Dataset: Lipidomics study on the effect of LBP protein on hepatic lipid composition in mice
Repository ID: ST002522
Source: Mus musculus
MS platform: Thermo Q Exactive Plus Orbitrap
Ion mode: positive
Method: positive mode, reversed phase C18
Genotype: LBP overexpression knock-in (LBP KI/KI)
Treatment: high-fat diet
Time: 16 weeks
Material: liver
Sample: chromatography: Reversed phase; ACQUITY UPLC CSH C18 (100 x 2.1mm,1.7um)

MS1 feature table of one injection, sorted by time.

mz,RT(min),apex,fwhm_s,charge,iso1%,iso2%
686.184,7.90,2.6e5,6,1,66,52
573.902,7.90,1.9e5,7,-,-,-
913.457,7.90,1.4e5,6,-,-,-
554.872,7.90,1.3e5,14,-,-,-
281.212,7.90,1.2e5,455,-,-,-
981.445,7.90,1.1e5,7,-,-,-
1033.460,7.90,1.1e5,6,-,-,-
373.297,7.90,1.0e5,255,-,-,-
288.254,7.90,9.2e4,213,-,-,-
1001.469,7.90,9.0e4,7,-,-,-
852.555,7.92,1.3e6,10,1,55,-
538.522,7.92,3.0e5,7,1,37,-
920.542,7.92,2.0e5,10,1,60,-
309.244,7.92,1.2e5,456,-,-,-
207.640,7.92,9.6e4,8,-,-,-
812.526,7.94,2.4e5,6,1,50,-
868.529,7.94,2.0e5,10,1,45,-
385.338,7.94,7.6e4,42,-,-,-
802.539,7.97,1.5e6,8,1,49,-
762.510,7.97,1.2e6,6,1,40,10
870.527,7.97,3.4e5,7,1,42,-
840.578,7.97,2.3e5,7,-,-,-
207.139,7.97,8.5e4,50,-,-,-
930.609,7.99,5.0e5,7,1,49,-
997.505,7.99,2.6e5,7,1,76,-
991.489,7.99,2.1e5,7,1,64,-
818.513,7.99,2.0e5,7,1,59,34
845.533,7.99,1.5e5,6,-,-,-
1065.492,7.99,1.1e5,7,-,-,-
285.244,7.99,1.0e5,387,-,-,-
210.135,7.99,9.6e4,61,-,-,-
1007.458,7.99,9.0e4,6,-,-,-
312.226,7.99,8.2e4,205,-,-,-
885.552,8.01,1.5e6,7,1,55,18
929.517,8.01,1.1e6,7,1,51,16
826.539,8.01,9.8e5,6,1,46,-
923.501,8.01,4.2e5,7,1,54,-
752.524,8.01,4.0e5,7,1,54,-
300.146,8.01,2.1e5,400,-,-,-
894.528,8.01,1.5e5,6,-,-,-
852.805,8.01,1.4e5,60,-,-,-
816.579,8.01,1.2e5,6,-,-,-
842.513,8.01,1.2e5,6,-,-,-
516.428,8.01,1.1e5,387,-,-,-
843.517,8.01,1.1e5,6,-,-,-
939.472,8.01,1.0e5,6,-,-,-
202.108,8.01,9.3e4,51,-,-,-
225.150,8.01,8.3e4,103,-,-,-
370.333,8.01,7.8e4,69,-,-,-
1059.476,8.01,7.7e4,6,-,-,-
730.542,8.04,2.3e6,7,1,45,11
784.516,8.06,2.6e6,8,1,47,14
575.506,8.06,8.6e5,7,1,38,-
806.500,8.06,7.7e5,10,1,52,-
857.519,8.06,6.7e5,7,1,46,-
835.537,8.06,4.2e5,7,1,37,-
879.502,8.06,2.9e5,7,-,-,-
850.461,8.06,1.4e5,8,-,-,-
828.481,8.08,3.4e5,10,1,54,-
822.465,8.08,9.2e4,8,-,-,-
577.521,8.08,8.3e4,54,-,-,-
814.539,8.10,1.2e5,8,-,-,-
850.255,8.13,9.5e5,7,1,83,72
792.558,8.13,8.3e5,7,1,52,17
810.533,8.15,4.7e5,11,1,53,-
832.516,8.15,1.8e5,10,1,40,-
778.539,8.17,1.3e6,11,1,51,-
878.579,8.17,6.3e5,8,1,51,19
856.589,8.17,4.9e5,8,1,53,-
601.523,8.17,4.7e5,8,1,37,-
883.535,8.17,4.1e5,7,1,50,-
861.553,8.17,2.4e5,6,-,-,-
258.099,8.17,7.8e4,244,-,-,-
447.349,8.17,7.7e4,90,-,-,-
886.513,8.20,2.6e5,6,1,54,-
794.512,8.20,1.9e5,11,-,-,-
958.513,8.20,1.8e5,7,-,-,-
914.518,8.20,8.3e4,10,-,-,-
689.563,8.22,1.5e6,7,1,49,9
896.543,8.22,1.3e6,7,1,50,15
844.529,8.22,1.1e6,6,1,56,41
788.525,8.22,8.5e5,8,1,44,16
201.640,8.22,4.8e5,7,-,-,-
711.545,8.22,3.7e5,7,1,46,-
201.646,8.22,2.8e5,7,-,-,-
964.529,8.22,2.6e5,7,1,71,-
201.891,8.22,2.4e5,6,-,-,-
890.525,8.22,2.3e5,8,1,74,-
422.763,8.22,1.7e5,6,-,-,-
913.530,8.22,1.6e5,6,-,-,-
613.186,8.22,1.5e5,109,-,-,-
482.408,8.22,1.5e5,212,-,-,-
201.897,8.22,1.4e5,6,-,-,-
948.504,8.22,1.3e5,7,-,-,-
926.523,8.22,1.3e5,6,-,-,-
283.228,8.22,1.3e5,455,-,-,-
1026.500,8.22,1.2e5,6,-,-,-
237.222,8.22,1.1e5,177,-,-,-
502.377,8.22,9.9e4,196,-,-,-
818.573,8.24,5.4e5,8,1,57,-
301.545,8.24,2.1e5,40,-,-,-
754.542,8.24,1.7e5,8,1,39,-
721.589,8.24,1.5e5,5,-,-,-
271.192,8.24,1.2e5,146,-,-,-
687.205,8.24,9.9e4,42,-,-,-
424.365,8.24,8.3e4,62,-,-,-
840.510,8.24,8.2e4,10,-,-,-
385.349,8.27,2.0e5,7,-,-,-
759.567,8.27,1.9e5,12,-,-,-
738.511,8.29,1.8e6,5,1,47,12
760.491,8.29,4.3e5,7,1,49,-
279.095,8.29,3.2e5,277,-,-,-
762.511,8.31,1.3e6,7,1,54,-
842.595,8.31,1.4e5,7,1,77,-
881.760,8.34,1.8e5,21,1,51,-
857.760,8.34,1.0e5,50,-,-,-
897.734,8.34,9.8e4,46,-,-,-
878.579,8.36,6.8e5,7,1,51,-
883.535,8.36,5.2e5,7,1,42,-
764.548,8.36,5.2e5,6,1,43,-
575.506,8.36,4.2e5,8,1,38,-
769.503,8.36,3.7e5,6,1,43,-
861.552,8.36,2.7e5,7,-,-,-
905.518,8.36,2.5e5,7,-,-,-
791.484,8.36,1.9e5,6,-,-,-
747.521,8.36,1.6e5,6,-,-,-
601.523,8.38,5.5e5,8,1,43,-
612.560,8.38,1.3e5,205,-,-,-
255.233,8.38,1.3e5,301,-,-,-
329.270,8.38,8.9e4,79,-,-,-
718.543,8.38,7.9e4,6,-,-,-
872.543,8.41,5.3e5,7,1,48,-
820.529,8.41,2.5e5,7,1,55,29
940.530,8.41,1.3e5,7,1,64,-
866.527,8.41,1.2e5,7,-,-,-
862.514,8.41,1.0e5,18,-,-,-
512.418,8.41,8.4e4,212,-,-,-
788.526,8.43,5.4e5,7,1,49,38
856.587,8.43,2.7e5,10,1,52,-
750.510,8.43,1.2e5,5,-,-,-
768.557,8.45,1.4e6,7,1,51,13
719.574,8.45,1.2e5,7,-,-,-
272.946,8.45,9.2e4,188,-,-,-
890.579,8.47,4.5e5,6,1,55,-
904.595,8.47,4.4e5,7,1,51,17
895.535,8.47,3.3e5,6,-,-,-
909.550,8.47,3.2e5,7,1,54,-
627.538,8.47,3.1e5,7,-,-,-
613.522,8.47,2.8e5,6,-,-,-
522.152,8.47,1.9e5,6,-,-,-
917.515,8.47,1.5e5,6,-,-,-
887.568,8.47,1.3e5,6,-,-,-
931.534,8.47,1.2e5,6,-,-,-
854.571,8.50,4.7e5,7,1,51,-
714.511,8.50,3.9e5,6,1,47,-
452.521,8.50,1.6e5,7,-,-,-
814.541,8.50,1.1e5,6,-,-,-
736.493,8.50,1.0e5,6,-,-,-
764.526,8.52,1.7e6,7,1,48,-
786.506,8.52,4.6e5,7,1,42,-
226.953,8.52,4.3e5,219,-,-,-
339.291,8.55,8.6e5,7,1,22,-
792.579,8.55,5.7e5,7,1,42,-
797.534,8.55,4.8e5,7,1,42,-
775.552,8.55,3.3e5,6,-,-,-
819.516,8.55,2.7e5,7,-,-,-
858.590,8.55,1.4e5,10,-,-,-
776.522,8.55,1.1e5,7,1,52,-
1400.833,8.55,9.7e4,6,-,-,-
1422.814,8.55,7.9e4,6,-,-,-
794.573,8.57,1.0e6,8,1,49,16
738.511,8.57,3.0e5,7,-,-,-
816.553,8.57,1.6e5,10,-,-,-
760.492,8.57,8.4e4,6,-,-,-
304.896,8.59,2.3e5,316,-,-,-
778.539,8.62,2.0e6,7,1,44,-
834.577,8.62,1.1e6,6,1,51,17
839.532,8.62,4.0e5,7,1,49,-
794.513,8.62,1.8e5,6,-,-,-
863.518,8.62,8.4e4,6,-,-,-
314.279,8.64,1.3e5,87,-,-,-
744.557,8.66,1.8e6,8,1,47,-
766.538,8.66,3.6e5,7,1,35,-
330.265,8.66,1.9e5,389,-,-,-
488.397,8.66,1.8e5,431,-,-,-
600.523,8.66,1.5e5,42,-,-,-
926.522,8.68,6.7e5,10,-,-,-
913.529,8.68,6.6e5,11,-,-,-
201.897,8.71,2.6e6,7,-,-,-
817.561,8.71,2.1e6,5,2,95,-
1634.618,8.71,1.7e6,5,-,-,-
825.543,8.71,1.4e6,7,2,97,-
1271.310,8.71,1.3e6,5,-,-,-
384.336,8.71,9.5e5,469,-,-,-
859.542,8.71,8.5e5,7,2,102,-
850.610,8.71,8.0e5,8,1,41,-
207.136,8.71,7.5e5,7,-,-,-
927.527,8.71,6.3e5,10,-,-,-
906.498,8.71,5.9e5,8,-,-,-
207.387,8.71,3.9e5,7,-,-,-
